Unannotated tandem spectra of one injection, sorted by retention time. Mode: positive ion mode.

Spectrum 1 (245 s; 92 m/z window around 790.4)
Large (above 30% of base peak) | 834.434	835.432
Medium (5-30%) | 138.052	204.084	591.799	621.249	696.417	706.520	836.442	1044.520

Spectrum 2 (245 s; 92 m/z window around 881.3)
Large (above 30% of base peak) | 138.050	610.647	654.679	691.665	703.622	722.583	737.399	856.390	864.388	888.345

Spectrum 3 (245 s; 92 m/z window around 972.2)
Large (above 30% of base peak) | 138.052	204.085	604.277	621.713	743.606	771.636	783.988	797.529	864.330	875.853

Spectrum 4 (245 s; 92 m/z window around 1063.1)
Large (above 30% of base peak) | 605.265	702.579	810.441	822.486	822.949	825.529	834.737	848.039	869.580	971.651

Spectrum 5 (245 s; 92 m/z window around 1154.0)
Large (above 30% of base peak) | 604.263	767.577	816.616	839.432	880.591	903.355	945.382	955.435	1001.357	1172.370

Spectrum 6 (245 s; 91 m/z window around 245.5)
Large (above 30% of base peak) | 280.663
Medium (5-30%) | 281.163	281.664	444.222	461.248
Small (below 5%) | 223.061	282.659	333.190	443.238

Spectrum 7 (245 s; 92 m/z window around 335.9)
Large (above 30% of base peak) | 281.049	295.092	297.080
Medium (5-30%) | 249.049	277.081	282.048	296.095	296.657	299.065	317.072

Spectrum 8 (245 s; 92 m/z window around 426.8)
Large (above 30% of base peak) | 406.223	417.720	461.246
Medium (5-30%) | 388.212	393.177	404.208	407.225	418.225	444.222	462.250

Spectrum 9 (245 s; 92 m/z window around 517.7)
Large (above 30% of base peak) | 560.316	561.318
Medium (5-30%) | 333.192	441.799	445.793	562.325
Small (below 5%) | 442.802	486.250	488.268	505.238

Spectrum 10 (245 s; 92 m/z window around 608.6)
Large (above 30% of base peak) | 565.318	582.291	583.291	592.305	598.261	604.272	620.243	636.254	637.265
Medium (5-30%) | 454.200

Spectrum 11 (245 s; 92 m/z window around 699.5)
Large (above 30% of base peak) | 598.264	604.276	605.279	613.221	615.220	620.260	636.218	656.208	670.382	676.363

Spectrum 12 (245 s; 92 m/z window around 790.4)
Large (above 30% of base peak) | 204.087	604.279	620.244	834.435	835.440
Medium (5-30%) | 186.078	605.279	670.480	702.131	835.482

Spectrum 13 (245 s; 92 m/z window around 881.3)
Large (above 30% of base peak) | 604.293	656.203	660.617	671.656	685.400	765.488	780.042	785.543	786.067	802.471

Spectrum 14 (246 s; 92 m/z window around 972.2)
Large (above 30% of base peak) | 138.052	678.184	679.180	721.909	744.435	749.254	771.345	830.077	850.206	879.031

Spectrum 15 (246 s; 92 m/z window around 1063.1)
Large (above 30% of base peak) | 604.278	666.748	752.616	825.828	839.588	847.027	848.000	904.345	906.581	926.378

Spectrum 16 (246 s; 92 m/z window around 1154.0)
Large (above 30% of base peak) | 582.290	604.275	637.255	879.033	882.621	901.952	1007.965	1158.397	1179.572	1186.586

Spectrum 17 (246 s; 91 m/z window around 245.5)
Large (above 30% of base peak) | 280.662
Medium (5-30%) | 281.163	333.188	443.235	444.223	461.247
Small (below 5%) | 281.664	282.659

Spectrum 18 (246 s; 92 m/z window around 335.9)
Large (above 30% of base peak) | 281.048	294.631	295.093	297.080
Medium (5-30%) | 277.079	282.050	296.656	299.069	299.633	356.848

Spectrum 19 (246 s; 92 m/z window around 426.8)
Large (above 30% of base peak) | 393.725	406.223
Medium (5-30%) | 394.225	404.208	407.224	417.719	444.219	461.248	602.321	673.360

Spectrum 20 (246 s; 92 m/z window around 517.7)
Large (above 30% of base peak) | 560.316
Medium (5-30%) | 333.191	441.800	442.799	488.257	561.319	562.319
Small (below 5%) | 443.798	445.791	505.240

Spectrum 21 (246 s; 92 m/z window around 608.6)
Large (above 30% of base peak) | 500.850	571.231	582.293	592.301	598.262	602.318	604.279
Medium (5-30%) | 501.850	583.303	614.226

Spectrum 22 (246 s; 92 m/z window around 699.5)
Large (above 30% of base peak) | 544.683	571.219	604.274	605.296	613.237	620.234	670.384	673.364	674.373	698.336

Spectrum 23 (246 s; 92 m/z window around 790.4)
Large (above 30% of base peak) | 786.440	787.445
Medium (5-30%) | 604.273	632.972	685.494	735.652	788.450	808.433	834.430
Small (below 5%) | 138.050

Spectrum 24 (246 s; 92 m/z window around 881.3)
Large (above 30% of base peak) | 204.083	575.651	638.184	691.431	694.154	696.014	706.799	727.508	788.122	904.427

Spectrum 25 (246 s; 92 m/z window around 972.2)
Large (above 30% of base peak) | 604.278	667.491	702.960	766.148	766.641	791.525	793.446	833.421	843.056	876.471

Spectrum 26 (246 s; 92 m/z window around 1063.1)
Large (above 30% of base peak) | 204.081	777.488	782.085	798.060	799.566	817.456	894.466	896.199	915.439	917.027

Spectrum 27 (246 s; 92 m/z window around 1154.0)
Large (above 30% of base peak) | 604.276	758.463	770.029	801.042	817.843	841.505	891.681	919.435	930.470	956.991

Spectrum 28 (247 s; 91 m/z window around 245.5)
Large (above 30% of base peak) | 280.662
Medium (5-30%) | 223.062	281.163	281.664	333.186	444.222	461.248
Small (below 5%) | 267.061	275.468	282.660

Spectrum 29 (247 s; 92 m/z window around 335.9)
Large (above 30% of base peak) | 281.048	294.628	295.094	295.128	297.080	347.142	356.848
Medium (5-30%) | 282.047	296.655	357.179

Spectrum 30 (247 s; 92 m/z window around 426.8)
Large (above 30% of base peak) | 393.726	394.228	406.223	602.323
Medium (5-30%) | 185.126	359.200	384.720	407.225	603.325	673.358

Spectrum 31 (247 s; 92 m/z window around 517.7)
Large (above 30% of base peak) | 560.313	561.319
Medium (5-30%) | 182.079	333.187	441.799	442.794	445.790	485.353	488.257	505.230

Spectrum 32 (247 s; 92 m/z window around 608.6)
Large (above 30% of base peak) | 602.322
Medium (5-30%) | 515.202	571.225	582.298	588.256	589.258	603.323	604.278	644.825	645.326

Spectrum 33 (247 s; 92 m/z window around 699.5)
Large (above 30% of base peak) | 673.359	674.361
Medium (5-30%) | 571.227	588.247	620.246	670.392	689.824	690.320	690.826	698.347

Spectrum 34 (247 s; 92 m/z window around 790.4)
Large (above 30% of base peak) | 786.443	787.444
Medium (5-30%) | 788.448	808.428

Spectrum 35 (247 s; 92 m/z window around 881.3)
Large (above 30% of base peak) | 646.599	699.560	739.594	786.327	791.453	816.373	824.388	839.341	841.346	922.003

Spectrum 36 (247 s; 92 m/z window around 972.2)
Large (above 30% of base peak) | 604.277	744.501	749.354	786.332	802.318	818.290	818.427	833.455	864.285	977.505

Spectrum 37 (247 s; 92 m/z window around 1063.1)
Large (above 30% of base peak) | 168.065	727.730	795.377	800.443	804.630	817.382	826.589	853.335	856.228	1050.522

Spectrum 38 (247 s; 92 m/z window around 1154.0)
Large (above 30% of base peak) | 604.278	831.443	844.942	861.566	871.641	877.231	885.085	890.326	986.750	1174.414

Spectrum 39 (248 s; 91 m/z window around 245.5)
Large (above 30% of base peak) | 275.468	280.661
Medium (5-30%) | 223.061	261.127	267.059	275.803	281.162	333.189	444.221	461.246

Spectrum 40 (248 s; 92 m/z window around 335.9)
Large (above 30% of base peak) | 281.048	294.631	295.131	297.079	347.143	350.516	350.850	356.849	359.200
Medium (5-30%) | 282.049

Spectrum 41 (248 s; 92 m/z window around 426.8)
Large (above 30% of base peak) | 393.727	394.230	602.322
Medium (5-30%) | 157.131	185.126	359.201	384.719	406.223	603.325	673.359

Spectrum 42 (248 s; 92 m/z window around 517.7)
Large (above 30% of base peak) | 182.078	441.802	525.267	525.767	548.759	560.314	561.318	599.286	599.789
Medium (5-30%) | 488.259

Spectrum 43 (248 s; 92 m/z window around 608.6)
Large (above 30% of base peak) | 602.321
Medium (5-30%) | 571.225	603.326	604.324	644.825	645.335	645.824
Small (below 5%) | 582.290	588.247	655.353

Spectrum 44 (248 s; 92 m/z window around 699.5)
Large (above 30% of base peak) | 673.353	674.367	689.825
Medium (5-30%) | 283.124	571.228	588.256	670.378	690.334	706.300	1096.520

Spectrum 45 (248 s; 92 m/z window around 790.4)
Large (above 30% of base peak) | 786.442	787.445
Medium (5-30%) | 788.448	808.424
Small (below 5%) | 809.429	830.405

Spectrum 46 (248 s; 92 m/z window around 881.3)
Large (above 30% of base peak) | 702.397	764.401	786.342	792.361	794.374	824.393	830.402	831.394	832.322	840.360

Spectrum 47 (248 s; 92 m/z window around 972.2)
Large (above 30% of base peak) | 787.359	788.332	802.310	808.482	818.303	830.408	845.258	870.317	914.287	977.443

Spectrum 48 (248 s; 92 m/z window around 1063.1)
Large (above 30% of base peak) | 604.299	768.513	786.352	787.428	795.377	873.254	915.202	933.262	1049.539	1051.540

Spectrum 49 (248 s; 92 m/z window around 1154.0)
Large (above 30% of base peak) | 888.516	904.263	928.426	934.444	936.252	954.258	955.431	958.354	1015.443	1029.118

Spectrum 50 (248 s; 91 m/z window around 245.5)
Large (above 30% of base peak) | 223.061	261.128	275.469	275.803	280.661
Medium (5-30%) | 207.029	267.060	279.155	281.161	288.661

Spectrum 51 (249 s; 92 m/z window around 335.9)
Large (above 30% of base peak) | 281.049	294.630	297.081	350.515	350.850	359.211
Medium (5-30%) | 317.168	347.141	353.186	475.737

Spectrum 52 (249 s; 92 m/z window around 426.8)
Large (above 30% of base peak) | 393.727	602.323
Medium (5-30%) | 157.131	185.126	359.200	384.720	394.230	406.222	603.326	673.359

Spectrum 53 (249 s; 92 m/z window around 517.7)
Large (above 30% of base peak) | 182.078	441.803	460.216	525.271	525.771	527.947	528.278	548.763	599.289	599.793

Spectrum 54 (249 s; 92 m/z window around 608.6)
Large (above 30% of base peak) | 602.321
Medium (5-30%) | 588.249	603.326	604.330	644.827	645.329
Small (below 5%) | 571.226	576.312	645.837	653.325

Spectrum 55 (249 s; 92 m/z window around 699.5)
Large (above 30% of base peak) | 673.360	674.360	689.827	690.321	706.301
Medium (5-30%) | 588.249	589.256	599.786	690.811	707.305

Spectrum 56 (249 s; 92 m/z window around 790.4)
Large (above 30% of base peak) | 786.447	787.445
Medium (5-30%) | 788.448	808.427
Small (below 5%) | 809.427	830.404

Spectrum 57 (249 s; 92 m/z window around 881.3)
Large (above 30% of base peak) | 786.356	794.371	824.388	830.407	831.324	832.341	840.353	841.359	862.331	870.339

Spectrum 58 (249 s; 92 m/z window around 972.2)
Large (above 30% of base peak) | 786.346	786.471	808.404	818.295	828.328	842.270	862.346	877.318	884.312	885.319

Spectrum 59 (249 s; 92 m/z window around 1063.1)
Large (above 30% of base peak) | 805.258	848.326	893.480	909.198	920.199	986.402	1045.519	1046.514	1049.558	1067.479

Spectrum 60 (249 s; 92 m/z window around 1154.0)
Large (above 30% of base peak) | 749.537	772.399	818.039	851.409	868.984	916.463	923.316	976.314	1022.205	1051.490

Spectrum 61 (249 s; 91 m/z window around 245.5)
Large (above 30% of base peak) | 223.061	261.128	267.061	275.469	275.802	280.662	288.661
Medium (5-30%) | 207.030	280.793	281.047

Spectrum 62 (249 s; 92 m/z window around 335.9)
Large (above 30% of base peak) | 281.049	294.629	297.079	317.172	350.515	350.849
Medium (5-30%) | 282.048	299.070	317.370	475.736

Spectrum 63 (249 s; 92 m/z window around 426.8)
Large (above 30% of base peak) | 393.726	602.324
Medium (5-30%) | 185.126	359.200	384.720	394.229	406.221	537.764	603.324	673.358

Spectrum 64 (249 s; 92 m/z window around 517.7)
Large (above 30% of base peak) | 182.079	441.798	445.796	525.269	527.942	528.272	537.767	548.766	599.291	599.789

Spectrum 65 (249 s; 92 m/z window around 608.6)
Large (above 30% of base peak) | 602.321	644.829	645.327
Medium (5-30%) | 537.762	538.272	576.313	603.326	645.835	646.335	652.826

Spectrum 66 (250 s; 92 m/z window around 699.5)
Large (above 30% of base peak) | 673.361	689.832	706.299
Medium (5-30%) | 589.241	664.318	672.333	674.357	689.859	690.323	707.315

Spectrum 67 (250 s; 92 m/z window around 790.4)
Large (above 30% of base peak) | 786.444	787.445
Medium (5-30%) | 788.440	808.424
Small (below 5%) | 797.399

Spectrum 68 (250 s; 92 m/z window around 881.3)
Large (above 30% of base peak) | 758.662	764.391	786.409	787.333	792.379	802.303	840.359	906.440	907.369	922.028

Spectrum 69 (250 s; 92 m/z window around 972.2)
Large (above 30% of base peak) | 646.634	673.112	707.109	764.637	774.476	786.409	792.685	814.399	859.472	877.243

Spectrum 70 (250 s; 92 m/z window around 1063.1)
Large (above 30% of base peak) | 716.496	779.489	783.497	841.688	844.571	876.315	881.571	902.439	922.273	1050.580

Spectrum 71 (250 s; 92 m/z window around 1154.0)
Large (above 30% of base peak) | 898.378	924.532	955.567	957.211	960.384	972.380	978.481	1026.029	1116.156	1174.454

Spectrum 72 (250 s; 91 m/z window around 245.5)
Large (above 30% of base peak) | 149.020	207.029	217.104	223.060	261.128	267.059	275.468	279.158	280.661	281.048

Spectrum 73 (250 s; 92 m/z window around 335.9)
Large (above 30% of base peak) | 281.048	297.078	299.066	350.517
Medium (5-30%) | 282.047	283.046	298.078	301.137	319.136	350.853

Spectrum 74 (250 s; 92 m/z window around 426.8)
Large (above 30% of base peak) | 393.725	394.227	537.761	602.323
Medium (5-30%) | 187.141	359.199	430.222	538.264	603.323	673.356

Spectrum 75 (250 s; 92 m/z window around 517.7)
Large (above 30% of base peak) | 182.079	441.795	442.798	445.790	505.236	506.261	528.277	537.767
Medium (5-30%) | 459.805	599.791

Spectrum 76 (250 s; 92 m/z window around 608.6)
Large (above 30% of base peak) | 602.321	644.829	645.330
Medium (5-30%) | 537.770	603.323	645.832	652.830	653.326	977.476	1074.527

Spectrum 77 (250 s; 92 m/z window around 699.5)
Large (above 30% of base peak) | 673.357	674.360	706.300	738.321	739.326
Medium (5-30%) | 456.205	663.802	689.825	708.293	1097.510

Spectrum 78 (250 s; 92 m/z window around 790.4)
Large (above 30% of base peak) | 786.440	787.445
Medium (5-30%) | 657.494	788.444	797.405	808.420
Small (below 5%) | 717.703	786.500	787.493	792.426

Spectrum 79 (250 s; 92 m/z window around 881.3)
Large (above 30% of base peak) | 639.592	718.433	733.976	753.624	775.979	849.373	850.335	906.389	906.425	928.399

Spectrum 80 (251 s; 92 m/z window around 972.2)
Large (above 30% of base peak) | 138.057	204.082	782.526	791.467	800.110	837.423	841.480	977.471	977.500	978.449

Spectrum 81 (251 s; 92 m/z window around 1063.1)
Large (above 30% of base peak) | 753.587	815.469	835.461	839.366	868.388	877.600	884.469	894.488	945.443	956.537

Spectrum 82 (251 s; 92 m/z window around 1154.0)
Large (above 30% of base peak) | 838.594	840.372	864.477	907.497	907.637	910.580	926.130	926.639	964.482	1027.929

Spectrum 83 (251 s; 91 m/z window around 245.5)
Large (above 30% of base peak) | 281.182
Medium (5-30%) | 223.062	234.142	261.131	267.059	278.165	279.159	281.686	347.225	448.272

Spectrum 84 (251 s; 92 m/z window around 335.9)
Large (above 30% of base peak) | 281.049	297.079
Medium (5-30%) | 282.047	283.047	298.082	299.066	301.139	308.085	312.004	319.136

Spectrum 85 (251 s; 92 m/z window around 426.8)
Large (above 30% of base peak) | 187.141	393.722	394.227	430.223	430.556	537.762	538.260	602.322
Medium (5-30%) | 215.136	406.221

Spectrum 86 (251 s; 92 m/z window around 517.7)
Large (above 30% of base peak) | 441.798	561.357
Medium (5-30%) | 442.797	445.793	459.812	486.261	505.240	506.270	537.764	562.360

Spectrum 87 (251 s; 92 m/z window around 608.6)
Large (above 30% of base peak) | 644.828	645.327
Medium (5-30%) | 537.761	583.338	602.319	645.830	652.822	655.820	1074.521	1075.514

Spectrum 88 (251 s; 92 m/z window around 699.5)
Large (above 30% of base peak) | 738.327
Medium (5-30%) | 557.255	657.312	663.802	667.330	673.351	693.356	706.300	739.323	740.331

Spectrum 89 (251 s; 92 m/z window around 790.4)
Large (above 30% of base peak) | 786.439	787.445
Medium (5-30%) | 650.621	665.594	705.648	760.313	788.458	828.416	832.476	833.484

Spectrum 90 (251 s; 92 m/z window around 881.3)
Large (above 30% of base peak) | 204.084	656.601	697.560	704.655	709.128	729.141	775.565	776.425	849.409	906.427

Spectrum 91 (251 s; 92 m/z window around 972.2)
Large (above 30% of base peak) | 138.051	204.084	366.139	715.476	929.424	977.469	977.499	979.458	993.423	999.479

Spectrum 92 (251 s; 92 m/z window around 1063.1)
Large (above 30% of base peak) | 138.057	715.752	763.420	813.553	840.521	870.500	884.695	885.273	900.172	975.340

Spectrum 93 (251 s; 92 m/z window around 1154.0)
Large (above 30% of base peak) | 769.533	797.526	826.409	830.531	849.420	954.002	982.423	984.270	1008.367	1060.371

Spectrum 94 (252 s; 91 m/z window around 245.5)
Large (above 30% of base peak) | 281.183
Medium (5-30%) | 215.136	234.143	272.175	278.167	281.683	282.185	347.225	448.274
Small (below 5%) | 187.142

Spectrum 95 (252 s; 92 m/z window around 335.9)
Large (above 30% of base peak) | 281.048	297.078	300.157	347.225
Medium (5-30%) | 282.050	283.044	298.079	299.069	301.139	312.007

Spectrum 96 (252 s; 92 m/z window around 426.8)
Large (above 30% of base peak) | 187.141	393.725	416.746	430.223	430.556	448.273	537.764	538.265
Medium (5-30%) | 215.137	602.320

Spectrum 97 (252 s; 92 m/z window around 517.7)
Large (above 30% of base peak) | 561.358
Medium (5-30%) | 441.797	562.358
Small (below 5%) | 486.259	505.237	537.763	563.362

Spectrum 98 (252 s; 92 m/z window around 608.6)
Large (above 30% of base peak) | 583.336	644.831	645.330
Medium (5-30%) | 525.264	537.765	571.247	645.830	652.836	655.827	1074.522

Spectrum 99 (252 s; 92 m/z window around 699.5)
Large (above 30% of base peak) | 738.322
Medium (5-30%) | 547.245	584.656	594.238	605.325	662.245	663.805	670.375	671.801	739.318

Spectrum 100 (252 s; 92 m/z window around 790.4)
Large (above 30% of base peak) | 786.441	828.422	832.481	833.489
Medium (5-30%) | 138.050	605.321	698.726	752.334	786.482	787.438

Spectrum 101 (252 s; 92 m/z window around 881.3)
Large (above 30% of base peak) | 204.087	366.134	710.562	715.057	742.612	747.474	757.083	849.383	929.453	1081.888

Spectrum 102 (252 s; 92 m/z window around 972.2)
Large (above 30% of base peak) | 168.064	186.075	204.084	366.144	977.471	999.483
Medium (5-30%) | 138.051	561.292	790.448	1154.369

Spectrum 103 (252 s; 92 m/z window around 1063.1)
Large (above 30% of base peak) | 138.051	168.066	204.082	355.070	605.318	751.477	826.365	828.058	1004.382	1040.155

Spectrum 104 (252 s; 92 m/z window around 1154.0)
Large (above 30% of base peak) | 561.319	583.340	605.322	740.411	823.485	841.320	925.182	936.885	971.948	1187.652

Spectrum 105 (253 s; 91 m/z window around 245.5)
Large (above 30% of base peak) | 281.185
Medium (5-30%) | 215.137	234.142	281.684	347.226	448.273
Small (below 5%) | 187.142	272.176	282.184	449.275

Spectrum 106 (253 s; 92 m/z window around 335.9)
Large (above 30% of base peak) | 281.048	297.078	299.065	300.154	347.227
Medium (5-30%) | 282.046	283.044	298.079	301.137	308.142

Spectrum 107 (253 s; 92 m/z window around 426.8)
Large (above 30% of base peak) | 187.141	430.222	430.555	448.273	537.763	538.264
Medium (5-30%) | 414.711	416.746	434.726	449.275

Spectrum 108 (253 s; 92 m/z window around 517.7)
Large (above 30% of base peak) | 561.357
Medium (5-30%) | 562.359	563.361
Small (below 5%) | 441.796	486.264

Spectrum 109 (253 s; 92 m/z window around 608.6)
Large (above 30% of base peak) | 583.338	644.830	645.330
Medium (5-30%) | 537.762	555.275	579.298	579.634	584.343	605.314	645.825

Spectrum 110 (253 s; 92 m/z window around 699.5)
Large (above 30% of base peak) | 547.253	580.285	593.234	605.315	662.838	663.809	738.321	780.405	1138.589	1139.600

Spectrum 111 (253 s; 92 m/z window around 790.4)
Large (above 30% of base peak) | 786.432	828.423	832.490	833.488
Medium (5-30%) | 138.050	204.081	605.325	672.202	693.127	786.466

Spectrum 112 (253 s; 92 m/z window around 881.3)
Large (above 30% of base peak) | 138.054	168.061	204.081	366.142	605.314	781.594	868.445	868.951	869.457	880.422

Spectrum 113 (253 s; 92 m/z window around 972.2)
Large (above 30% of base peak) | 126.051	138.053	168.062	186.075	204.083	366.136	605.318	977.470	978.474
Medium (5-30%) | 606.316

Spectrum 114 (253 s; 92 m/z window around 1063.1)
Large (above 30% of base peak) | 138.054	168.063	204.086	366.143	605.317	710.631	798.459	829.530	945.483	1074.513

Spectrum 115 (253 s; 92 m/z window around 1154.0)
Large (above 30% of base peak) | 138.052	168.063	204.081	366.135	531.287	605.314	647.254	899.624	986.431	1014.474

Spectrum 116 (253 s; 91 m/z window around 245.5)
Large (above 30% of base peak) | 281.185
Medium (5-30%) | 234.143	281.683	347.226	448.273
Small (below 5%) | 187.141	215.136	272.175	282.185	449.277

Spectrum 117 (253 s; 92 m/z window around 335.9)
Large (above 30% of base peak) | 281.047	297.079	300.154	347.225	377.880	378.217	383.449
Medium (5-30%) | 282.047	299.069	301.137

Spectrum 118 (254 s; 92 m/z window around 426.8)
Large (above 30% of base peak) | 187.141	406.221	430.223	430.558	448.273	471.733	472.235	537.763	538.264
Medium (5-30%) | 434.723

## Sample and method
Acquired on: TripleTOF 6600
